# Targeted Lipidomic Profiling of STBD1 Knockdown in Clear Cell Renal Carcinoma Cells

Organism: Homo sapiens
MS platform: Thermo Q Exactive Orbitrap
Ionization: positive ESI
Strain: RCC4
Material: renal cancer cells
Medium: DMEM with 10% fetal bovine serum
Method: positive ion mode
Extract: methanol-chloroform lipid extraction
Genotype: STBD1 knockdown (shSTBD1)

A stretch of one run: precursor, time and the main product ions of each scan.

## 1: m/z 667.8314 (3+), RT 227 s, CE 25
mz,intensity
97.4778,43
97.4846,100
115.0758,42
117.0917,39
148.2492,26
210.4407,25
210.8062,27
1557.8085,29
1643.4591,34
1908.5043,30

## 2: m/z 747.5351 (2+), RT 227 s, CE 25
mz,intensity
87.0444,33
89.0603,100
91.0511,30
97.4835,35
133.0857,46
177.1125,29
580.7069,82
893.9442,32
1096.5221,33
1152.0702,29

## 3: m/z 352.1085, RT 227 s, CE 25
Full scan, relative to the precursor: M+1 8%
mz,intensity
82.2618,3
93.2580,3
102.1283,100
136.6464,3
231.6863,4

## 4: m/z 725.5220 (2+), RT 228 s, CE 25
mz,intensity
89.0605,100
97.4833,63
131.3149,25
133.0859,62
135.9762,24
215.2507,24
223.0603,24
276.7344,25
1142.1097,33
1149.0018,29

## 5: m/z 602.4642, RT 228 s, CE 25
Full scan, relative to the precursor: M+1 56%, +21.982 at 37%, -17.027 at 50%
mz,intensity
145.1679,6
184.0607,7
235.1418,6
251.1101,6
256.2633,25
275.6974,6
300.2896,31
379.2344,6
602.4634,100

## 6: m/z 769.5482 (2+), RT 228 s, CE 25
mz,intensity
89.0602,100
97.0654,34
97.4803,94
112.0491,33
133.0858,88
195.8513,32
326.4397,34
640.9348,42
826.6192,36
836.5591,36

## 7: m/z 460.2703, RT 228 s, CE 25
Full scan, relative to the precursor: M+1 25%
mz,intensity
79.4686,27
81.4726,30
81.5349,26
97.0449,26
97.4833,42
119.0855,100
134.8052,25
216.2115,26

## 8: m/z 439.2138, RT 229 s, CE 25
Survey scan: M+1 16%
mz,intensity
88.1126,60
102.1283,100
277.8998,15
304.7740,15

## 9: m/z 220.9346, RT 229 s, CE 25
mz,intensity
85.0599,5
90.9772,100
208.1922,6

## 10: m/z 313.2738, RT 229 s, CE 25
mz,intensity
119.0972,56
244.8705,61
275.9923,53
293.3199,52
313.2718,100

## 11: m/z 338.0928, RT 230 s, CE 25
mz,intensity
83.0863,45
88.1126,85
95.0860,67
97.1017,93
114.0915,46
123.1174,48
128.1070,46
135.1168,45
303.3061,53
321.3152,100

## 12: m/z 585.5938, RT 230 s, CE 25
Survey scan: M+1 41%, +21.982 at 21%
mz,intensity
83.0007,13
256.2626,46
312.3260,33
580.7321,63
585.5959,100
